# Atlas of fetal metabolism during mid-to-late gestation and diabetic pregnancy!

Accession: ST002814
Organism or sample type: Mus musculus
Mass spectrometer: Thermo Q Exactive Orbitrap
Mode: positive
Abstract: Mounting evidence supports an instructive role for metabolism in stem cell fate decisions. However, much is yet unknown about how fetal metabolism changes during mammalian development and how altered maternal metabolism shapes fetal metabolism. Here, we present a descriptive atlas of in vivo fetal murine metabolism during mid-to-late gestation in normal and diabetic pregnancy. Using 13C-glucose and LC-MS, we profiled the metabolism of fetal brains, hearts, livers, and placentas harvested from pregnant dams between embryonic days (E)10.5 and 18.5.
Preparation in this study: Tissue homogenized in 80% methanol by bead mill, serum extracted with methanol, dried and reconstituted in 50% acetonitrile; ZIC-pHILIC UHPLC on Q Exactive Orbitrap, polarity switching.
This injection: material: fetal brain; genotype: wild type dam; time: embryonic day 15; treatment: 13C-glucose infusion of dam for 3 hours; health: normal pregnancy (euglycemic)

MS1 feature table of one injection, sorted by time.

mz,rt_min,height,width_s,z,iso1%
161.050,17.36,5.1e3,104,-,-
171.171,17.36,4.6e3,24,-,-
462.881,17.36,4.5e3,41,-,-
226.179,17.36,4.3e3,45,-,-
384.219,17.36,4.0e3,17,-,-
143.039,17.41,1.5e5,278,-,-
195.982,17.41,3.1e4,159,-,-
199.995,17.41,1.4e4,205,-,-
126.052,17.41,1.3e4,86,-,-
196.966,17.41,9.6e3,135,-,-
384.904,17.41,8.9e3,86,-,-
438.839,17.41,8.6e3,90,-,-
321.912,17.41,6.7e3,156,-,-
536.861,17.41,5.7e3,76,-,-
244.932,17.41,5.2e3,45,-,-
226.107,17.41,4.7e3,45,-,-
190.957,17.41,4.2e3,62,-,-
271.226,17.41,4.0e3,55,-,-
219.982,17.47,3.6e4,205,-,-
374.902,17.47,3.1e4,209,1,15
418.891,17.47,2.5e4,209,1,21
300.922,17.47,1.2e4,205,-,-
178.968,17.47,9.6e3,128,-,-
168.043,17.47,7.0e3,243,-,-
184.133,17.47,4.5e3,79,-,-
175.107,17.47,3.7e3,31,-,-
256.058,17.52,3.6e4,335,-,-
212.051,17.52,1.4e4,24,-,-
120.972,17.58,4.4e4,305,1,13
222.946,17.58,8.2e3,128,-,-
161.998,17.58,7.4e3,107,-,-
198.961,17.58,7.3e3,62,-,-
278.927,17.58,5.6e3,55,-,-
146.117,17.58,5.0e3,24,-,-
214.180,17.58,5.0e3,31,-,-
143.070,17.58,4.6e3,52,-,-
162.929,17.64,3.4e4,308,-,-
296.925,17.64,3.2e4,79,-,-
340.914,17.64,2.5e4,73,-,-
262.937,17.64,9.8e3,55,-,-
306.927,17.64,8.7e3,73,-,-
215.973,17.64,8.1e3,184,-,-
260.911,17.64,5.7e3,41,-,-
138.070,17.64,4.1e3,24,-,-
258.928,17.64,3.9e3,20,-,-
203.955,17.70,3.5e4,305,-,-
218.948,17.70,3.2e4,59,-,-
362.896,17.70,1.8e4,55,-,-
422.863,17.70,1.5e4,65,-,-
458.884,17.70,9.5e3,45,-,-
218.895,17.70,8.9e3,104,-,-
356.004,17.70,6.6e3,271,-,-
266.914,17.70,5.5e3,31,-,-
522.822,17.70,4.7e3,24,-,-
220.177,17.70,4.4e3,131,-,-
112.076,17.70,4.1e3,24,-,-
206.138,17.70,4.0e3,31,-,-
213.123,17.70,3.8e3,31,-,-
136.949,17.75,1.8e4,131,-,-
524.856,17.75,1.0e4,38,-,-
232.117,17.75,5.1e3,41,-,-
167.046,17.75,5.0e3,117,-,-
300.909,17.75,4.8e3,17,-,-
84.045,17.75,3.8e3,24,-,-
205.118,17.75,3.5e3,21,-,-
212.014,17.82,3.5e4,65,-,-
462.856,17.82,7.9e3,52,-,-
146.925,17.82,6.4e3,35,-,-
300.201,17.82,5.1e3,89,-,-
187.107,17.82,4.2e3,17,-,-
246.922,17.82,3.7e3,28,-,-
186.943,17.87,8.8e4,51,1,11
202.921,17.87,7.6e4,51,-,-
164.930,17.87,3.8e4,62,-,-
406.886,17.87,1.8e4,48,-,-
296.050,17.87,1.8e4,51,-,-
328.909,17.87,1.2e4,31,-,-
340.040,17.87,1.1e4,48,-,-
528.828,17.87,8.8e3,41,-,-
490.868,17.87,8.6e3,28,-,-
212.114,17.87,8.5e3,34,-,-
264.933,17.87,7.7e3,38,-,-
450.849,17.87,6.8e3,17,-,-
384.878,17.87,6.3e3,28,-,-
596.832,17.87,6.1e3,14,-,-
608.837,17.87,5.7e3,28,-,-
142.122,17.87,5.3e3,261,-,-
310.911,17.87,4.8e3,14,-,-
226.936,17.93,6.7e4,44,1,12
268.892,17.93,5.2e4,38,-,-
292.907,17.93,4.7e4,31,1,14
206.943,17.93,3.9e4,48,-,-
212.179,17.93,3.3e4,24,-,-
308.884,17.93,2.5e4,27,-,-
250.932,17.93,2.4e4,51,-,-
226.903,17.93,1.9e4,27,-,-
374.856,17.93,1.7e4,27,-,-
186.911,17.93,1.5e4,48,-,-
362.022,17.93,1.3e4,44,-,-
284.919,17.93,1.1e4,28,-,-
402.014,17.93,9.7e3,41,-,-
298.921,17.93,8.6e3,79,-,-
424.021,17.93,8.5e3,24,-,-
306.901,17.93,8.1e3,24,-,-
204.922,17.93,7.7e3,38,-,-
396.874,17.93,6.6e3,17,-,-
356.854,17.93,6.2e3,17,-,-
512.850,17.93,5.6e3,14,-,-
245.149,17.93,4.6e3,24,-,-
153.050,17.93,4.5e3,28,-,-
484.893,17.98,4.3e4,38,-,-
358.878,17.98,2.9e4,27,-,-
180.963,17.98,2.6e4,55,-,-
398.871,17.98,2.1e4,27,-,-
464.843,17.98,2.0e4,27,-,-
414.848,17.98,1.2e4,23,-,-
266.896,17.98,1.0e4,24,-,-
480.819,17.98,6.6e3,13,-,-
190.957,17.98,4.3e3,17,-,-
294.922,17.98,4.2e3,17,-,-
312.906,18.04,2.3e4,31,-,-
378.877,18.04,2.1e4,31,-,-
356.896,18.04,1.7e4,23,-,-
530.813,18.04,1.4e4,13,-,-
286.927,18.04,1.2e4,31,-,-
546.790,18.04,8.4e3,17,-,-
113.060,18.04,4.3e3,86,-,-
444.849,18.10,1.2e4,31,-,-
570.807,18.10,1.0e4,24,-,-
440.875,18.10,9.3e3,65,-,-
136.075,18.10,5.0e3,222,-,-
342.168,18.10,4.6e3,58,-,-
446.844,18.15,6.4e4,31,-,-
782.773,18.15,1.3e4,31,-,-
636.791,18.15,1.3e4,21,-,-
537.872,18.15,8.7e3,24,-,-
506.850,18.15,7.8e3,20,-,-
604.805,18.15,7.3e3,17,-,-
591.355,18.15,6.7e3,14,-,-
139.029,18.15,6.1e3,127,-,-
250.179,18.15,4.7e3,48,-,-
548.863,18.21,1.0e5,31,1,7
486.863,18.21,9.3e4,31,-,-
424.863,18.21,7.5e4,31,-,-
884.791,18.21,7.4e4,24,1,16
464.881,18.21,7.3e4,31,-,-
610.863,18.21,6.5e4,31,1,9
654.827,18.21,6.2e4,31,-,-
694.845,18.21,5.7e4,31,1,12
663.845,18.21,4.7e4,24,-,-
705.836,18.21,4.5e4,24,-,-
676.808,18.21,4.2e4,27,-,-
968.773,18.21,4.1e4,24,1,17
590.854,18.21,3.4e4,24,-,-
685.827,18.21,3.3e4,24,-,-
769.809,18.21,3.0e4,24,-,-
853.791,18.21,3.0e4,24,-,-
906.772,18.21,2.8e4,24,-,-
552.808,18.21,2.5e4,31,-,-
614.810,18.21,2.3e4,24,-,-
579.863,18.21,2.2e4,24,-,-
831.809,18.21,1.9e4,24,-,-
530.829,18.21,1.9e4,27,-,-
873.800,18.21,1.8e4,24,-,-
559.854,18.21,1.8e4,24,-,-
696.818,18.21,1.8e4,24,-,-
946.792,18.21,1.8e4,24,-,-
780.799,18.21,1.6e4,17,-,-
990.755,18.21,1.4e4,21,-,-
405.198,18.21,1.4e4,55,-,-
665.817,18.21,1.2e4,17,-,-
633.346,18.21,1.0e4,21,2,114
675.337,18.21,1.0e4,21,2,62
581.835,18.21,1.0e4,17,-,-
833.781,18.21,9.8e3,17,-,-
759.319,18.21,9.6e3,20,-,-
843.302,18.21,9.6e3,17,2,74
212.074,18.21,9.5e3,44,-,-
801.311,18.21,9.5e3,17,2,127
622.356,18.21,8.6e3,20,-,-
707.808,18.21,8.4e3,17,-,-
844.771,18.21,8.0e3,20,-,-
748.328,18.21,8.0e3,14,-,-
664.346,18.21,7.7e3,17,-,-
686.327,18.21,7.5e3,14,-,-
212.117,18.21,6.9e3,41,-,-
550.811,18.21,6.4e3,31,-,-
70.316,18.21,5.3e3,17,-,-
526.881,18.26,1.5e5,31,1,7
340.880,18.26,1.4e5,34,-,-
632.845,18.26,1.2e5,31,1,10
716.827,18.26,1.2e5,27,1,11
402.881,18.26,1.1e5,34,1,5
800.809,18.26,1.0e5,24,1,12
380.873,18.26,7.2e4,31,-,-
570.845,18.26,6.9e4,31,-,-
674.836,18.26,5.1e4,24,1,12
758.818,18.26,4.8e4,24,-,-
142.005,18.26,4.1e4,65,-,-
738.809,18.26,4.0e4,27,-,-
621.854,18.26,4.0e4,24,-,-
212.127,18.26,3.8e4,72,-,-
778.827,18.26,3.7e4,31,-,-
926.782,18.26,3.6e4,21,-,-
842.800,18.26,3.6e4,24,1,20
727.817,18.26,3.4e4,24,-,-
747.827,18.26,3.4e4,24,-,-
592.826,18.26,3.1e4,31,-,-
508.845,18.26,3.1e4,31,-,-
822.791,18.26,3.0e4,24,-,-
811.800,18.26,3.0e4,24,-,-
643.836,18.26,3.0e4,24,-,-
208.938,18.26,3.0e4,38,-,-
895.782,18.26,2.9e4,21,-,-
601.845,18.26,2.9e4,24,-,-
789.818,18.26,2.5e4,21,-,-
486.837,18.26,2.5e4,31,-,-
937.773,18.26,2.2e4,21,-,-
698.791,18.26,2.2e4,31,-,-
212.033,18.26,1.8e4,127,-,-
184.961,18.26,1.8e4,72,-,-
358.891,18.26,1.7e4,24,-,-
862.810,18.26,1.6e4,27,-,-
979.764,18.26,1.6e4,21,-,-
143.984,18.26,1.5e4,41,-,-
864.781,18.26,1.5e4,17,-,-
760.790,18.26,1.4e4,24,-,-
166.974,18.26,1.3e4,89,-,-
948.762,18.26,1.3e4,17,-,-
915.792,18.26,1.3e4,20,-,-
717.329,18.26,1.3e4,17,2,103
928.754,18.26,1.1e4,20,-,-
957.783,18.26,9.9e3,17,-,-
720.773,18.26,9.7e3,21,-,-
885.292,18.26,9.5e3,17,2,127
927.283,18.26,8.9e3,17,-,-
791.790,18.26,7.9e3,17,-,-
658.772,18.26,7.0e3,20,-,-
623.827,18.26,6.9e3,17,-,-
770.310,18.26,6.3e3,17,-,-
274.935,18.32,2.0e5,28,1,4
380.899,18.32,1.7e5,38,1,5
358.917,18.32,1.2e5,34,-,-
212.935,18.32,7.7e4,24,-,-
252.927,18.32,7.0e4,27,-,-
72.081,18.32,6.4e4,312,-,-
140.971,18.32,5.8e4,72,-,-
442.899,18.32,3.8e4,31,-,-
105.042,18.32,3.0e4,31,-,-
147.998,18.32,2.0e4,28,-,-
257.098,18.32,1.6e4,34,-,-
612.836,18.32,1.4e4,24,-,-
165.012,18.32,9.2e3,34,-,-
804.754,18.32,7.9e3,27,-,-
728.319,18.32,7.3e3,17,-,-
118.005,18.32,7.1e3,82,-,-
283.281,18.32,5.6e3,24,-,-
139.111,18.32,5.2e3,312,-,-
228.950,18.38,2.2e4,76,-,-
724.813,18.38,1.9e4,14,-,-
216.066,18.38,1.8e4,58,-,-
766.805,18.38,1.7e4,17,-,-
808.796,18.38,1.7e4,17,-,-
850.787,18.38,1.6e4,14,-,-
713.822,18.38,1.4e4,14,-,-
892.778,18.38,1.3e4,17,-,-
934.769,18.38,1.2e4,21,-,-
819.787,18.38,1.1e4,14,-,-
104.008,18.38,9.9e3,17,-,-
128.960,18.38,8.3e3,17,-,-
128.992,18.44,2.7e4,21,-,-
128.936,18.44,2.2e4,38,-,-
640.831,18.44,1.8e4,17,-,-
682.823,18.44,1.6e4,17,-,-
629.841,18.44,1.5e4,14,-,-
671.831,18.44,1.4e4,14,-,-
651.822,18.44,1.1e4,24,-,-
169.003,18.44,1.1e4,31,-,-
755.813,18.44,1.1e4,17,-,-
598.840,18.44,9.2e3,14,-,-
290.883,18.49,7.9e4,17,-,-
334.872,18.49,7.6e4,17,-,-
542.855,18.49,5.2e4,14,-,-
356.854,18.49,4.3e4,14,-,-
648.818,18.49,3.5e4,17,-,-
564.837,18.49,3.1e4,14,-,-
732.800,18.49,3.1e4,14,-,-
502.836,18.49,2.6e4,14,-,-
418.855,18.49,2.4e4,14,-,-
816.782,18.49,2.2e4,14,-,-
396.847,18.49,2.2e4,14,-,-
480.855,18.49,2.0e4,14,-,-
626.837,18.49,1.6e4,10,-,-
740.786,18.49,8.3e3,28,-,-
250.891,18.56,1.7e5,17,-,-
312.891,18.56,9.8e4,17,-,-
396.873,18.56,5.1e4,17,-,-
228.909,18.56,4.1e4,21,-,-
558.829,18.56,4.1e4,14,-,-
290.909,18.56,3.9e4,21,-,-
186.917,18.56,3.3e4,21,-,-
374.891,18.56,2.7e4,17,-,-
268.901,18.56,2.2e4,17,-,-
224.912,18.56,1.7e4,17,-,-
84.912,18.56,1.7e4,31,-,-
144.945,18.56,1.6e4,17,-,-
144.881,18.56,1.5e4,14,-,-
144.973,18.56,1.3e4,24,-,-
222.916,18.56,1.2e4,14,-,-
86.909,18.56,8.5e3,14,-,-
266.864,18.61,1.5e5,18,-,-
328.864,18.61,6.9e4,18,-,-
306.857,18.61,5.1e4,14,-,-
350.846,18.61,5.0e4,14,-,-
574.803,18.61,4.1e4,10,-,-
412.846,18.61,3.6e4,14,-,-
268.862,18.61,2.1e4,18,-,-
390.865,18.61,2.1e4,14,-,-
284.875,18.61,1.0e4,21,-,-
308.881,18.61,9.2e3,17,-,-
228.006,18.61,8.7e3,45,-,-
200.935,18.61,7.5e3,42,-,-
202.891,18.67,5.5e4,35,-,-
590.776,18.67,3.9e4,21,-,-
366.820,18.67,3.7e4,17,-,-
428.820,18.67,3.6e4,14,-,-
322.831,18.67,3.5e4,21,-,-
612.758,18.67,2.6e4,14,-,-
156.945,18.67,2.3e4,38,-,-
272.032,18.67,1.7e4,38,-,-
528.776,18.67,1.6e4,14,-,-
490.820,18.67,1.4e4,17,-,-
690.731,18.67,1.2e4,31,-,-
592.775,18.67,1.0e4,17,-,-
136.946,18.67,8.9e3,21,-,-
122.945,18.73,1.6e5,38,-,-
344.838,18.73,8.6e4,31,-,-
160.922,18.73,2.9e4,17,-,-
406.839,18.73,2.6e4,28,-,-
628.732,18.73,2.5e4,17,-,-
728.688,18.73,2.1e4,24,-,-
446.792,18.73,1.8e4,28,-,-
124.943,18.73,1.3e4,38,-,-
404.776,18.73,1.1e4,21,-,-
282.838,18.79,1.6e5,31,-,-
444.794,18.79,5.6e4,28,-,-
606.750,18.79,5.5e4,31,-,-
244.883,18.79,4.7e4,31,-,-
306.883,18.79,4.6e4,35,-,-
382.794,18.79,4.2e4,31,-,-
94.919,18.79,3.5e4,14,-,-
284.836,18.79,3.4e4,31,-,-
744.662,18.79,2.7e4,42,-,-
160.955,18.79,2.6e4,31,-,-
506.794,18.79,2.5e4,31,-,-
176.898,18.79,2.3e4,35,-,-
706.706,18.79,2.2e4,28,-,-
844.617,18.79,2.0e4,42,-,-
164.897,18.79,1.9e4,31,-,-
346.836,18.79,1.9e4,28,-,-
646.704,18.79,1.6e4,38,-,-
944.574,18.79,1.5e4,38,-,-
928.597,18.79,1.4e4,28,-,-
633.715,18.79,1.2e4,45,-,-
582.706,18.79,1.2e4,38,-,-
828.642,18.79,1.2e4,28,-,-
384.792,18.79,1.2e4,35,-,-
684.691,18.79,1.1e4,38,-,-
482.750,18.79,1.0e4,49,-,-
766.641,18.79,1.0e4,31,-,-
340.803,18.79,1.0e4,21,-,-
244.924,18.79,9.1e3,14,-,-
78.948,18.79,8.9e3,24,-,-
246.881,18.79,8.5e3,14,-,-
187.072,18.79,7.0e3,24,-,-
195.064,18.79,6.8e3,21,-,-
176.849,18.84,6.4e4,28,-,-
398.768,18.84,5.9e4,31,-,-
80.954,18.84,4.8e4,38,-,-
176.937,18.84,4.0e4,31,-,-
644.706,18.84,3.6e4,42,-,-
338.805,18.84,3.5e4,31,-,-
94.906,18.84,2.8e4,17,-,-
608.748,18.84,2.6e4,24,-,-
153.957,18.84,2.4e4,97,-,-
94.933,18.84,2.3e4,21,-,-
544.750,18.84,2.3e4,38,-,-
222.901,18.84,2.3e4,24,-,-
94.932,18.84,1.8e4,28,-,-
420.750,18.84,1.5e4,38,-,-
782.616,18.84,1.5e4,42,-,-
178.847,18.84,1.5e4,14,-,-
498.724,18.84,1.4e4,35,-,-
746.660,18.84,1.3e4,49,-,-
682.661,18.84,1.3e4,38,-,-
626.723,18.84,1.1e4,31,-,-
250.063,18.84,1.1e4,31,-,-
698.634,18.84,1.0e4,48,-,-
94.942,18.84,9.8e3,14,-,-
700.665,18.84,9.5e3,48,-,-
